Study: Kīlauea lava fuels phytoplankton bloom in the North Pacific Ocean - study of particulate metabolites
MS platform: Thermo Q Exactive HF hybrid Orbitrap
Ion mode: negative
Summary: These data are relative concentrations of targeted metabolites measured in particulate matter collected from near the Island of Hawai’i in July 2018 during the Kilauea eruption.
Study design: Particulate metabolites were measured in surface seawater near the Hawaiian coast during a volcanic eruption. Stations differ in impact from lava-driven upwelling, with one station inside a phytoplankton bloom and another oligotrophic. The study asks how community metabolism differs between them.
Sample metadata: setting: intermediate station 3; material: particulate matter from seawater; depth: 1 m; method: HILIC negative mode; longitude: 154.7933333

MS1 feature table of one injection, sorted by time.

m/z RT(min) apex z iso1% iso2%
78.9657 11.97 6.9e4 - - -
104.0342 11.99 1.3e5 - - -
228.0701 11.99 9.0e4 - - -
151.0393 11.99 5.6e4 - - -
112.9221 11.99 4.8e4 - - -
222.9151 12.01 6.4e4 - - -
213.7836 12.01 6.0e4 - - -
540.0547 12.01 4.6e4 - - -
61.0030 12.02 1.3e5 - - -
146.0451 12.04 1.2e5 - - -
61.0089 12.04 8.4e4 - - -
133.0174 12.04 7.5e4 - - -
138.8593 12.04 5.1e4 - - -
60.8696 12.06 3.0e5 - - -
114.9352 12.06 2.9e5 - - -
284.2680 12.06 1.4e5 - - -
131.9824 12.06 6.4e4 - - -
96.9210 12.07 6.4e4 - - -
156.9425 12.09 1.7e5 - - -
116.9335 12.09 1.7e5 - - -
196.0283 12.09 3.8e4 - - -
139.0315 12.10 3.1e5 - - -
129.0548 12.10 6.9e4 - - -
74.0236 12.12 2.3e5 - - -
350.0447 12.12 8.8e4 - - -
391.0218 12.13 5.4e4 - - -
174.8892 12.15 1.8e5 - - -
406.9991 12.15 1.1e5 - - -
229.0485 12.15 9.6e4 - - -
223.7979 12.15 4.9e4 - - -
171.8310 12.17 3.8e5 - - -
110.9250 12.17 6.6e4 - - -
60.9736 12.18 1.1e5 - - -
61.0091 12.18 9.5e4 - - -
117.9277 12.18 8.7e4 - - -
373.0236 12.18 6.2e4 - - -
138.8592 12.18 5.9e4 - - -
214.0484 12.20 2.5e5 - - -
94.9560 12.20 6.5e4 - - -
176.9562 12.20 5.2e4 - - -
